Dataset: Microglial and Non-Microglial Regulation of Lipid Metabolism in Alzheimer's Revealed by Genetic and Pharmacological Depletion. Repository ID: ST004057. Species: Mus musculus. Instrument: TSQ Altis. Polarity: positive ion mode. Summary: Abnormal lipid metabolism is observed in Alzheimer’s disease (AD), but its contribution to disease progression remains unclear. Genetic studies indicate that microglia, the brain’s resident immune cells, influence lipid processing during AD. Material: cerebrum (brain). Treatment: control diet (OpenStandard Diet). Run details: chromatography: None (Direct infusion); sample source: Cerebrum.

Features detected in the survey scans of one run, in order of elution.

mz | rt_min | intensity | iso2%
647.6 | 0.62 | 2.1e5 | -
972.8 | 0.62 | 2.1e5 | -
660.0 | 0.62 | 2.0e5 | -
966.3 | 0.62 | 1.9e5 | -
996.6 | 0.62 | 1.9e5 | -
661.8 | 0.62 | 1.8e5 | -
552.6 | 0.62 | 1.8e5 | -
553.4 | 0.62 | 1.7e5 | -
634.4 | 0.62 | 1.7e5 | -
617.6 | 0.62 | 1.7e5 | -
648.2 | 0.62 | 1.7e5 | -
599.8 | 0.62 | 1.6e5 | -
664.0 | 0.62 | 1.6e5 | -
714.2 | 0.62 | 1.5e5 | -
568.0 | 0.62 | 1.5e5 | -
600.5 | 0.62 | 1.5e5 | -
544.0 | 0.62 | 1.4e5 | -
579.6 | 0.62 | 1.2e5 | -
726.8 | 0.63 | 2.5e5 | -
906.1 | 0.63 | 2.4e5 | -
856.2 | 0.63 | 2.4e5 | -
958.3 | 0.63 | 2.4e5 | -
688.6 | 0.63 | 2.3e5 | -
721.1 | 0.63 | 2.2e5 | -
677.0 | 0.63 | 2.2e5 | -
707.2 | 0.63 | 2.0e5 | -
652.4 | 0.63 | 2.0e5 | -
879.1 | 0.63 | 1.9e5 | -
923.8 | 0.63 | 1.9e5 | -
660.7 | 0.63 | 1.8e5 | -
622.9 | 0.63 | 1.7e5 | -
643.4 | 0.63 | 1.7e5 | -
529.2 | 0.63 | 1.5e5 | -
564.3 | 0.63 | 1.4e5 | -
522.5 | 0.63 | 1.2e5 | -
920.8 | 0.65 | 2.4e5 | -
910.4 | 0.65 | 2.1e5 | -
983.2 | 0.65 | 2.0e5 | -
957.6 | 0.65 | 1.9e5 | -
690.1 | 0.65 | 1.9e5 | -
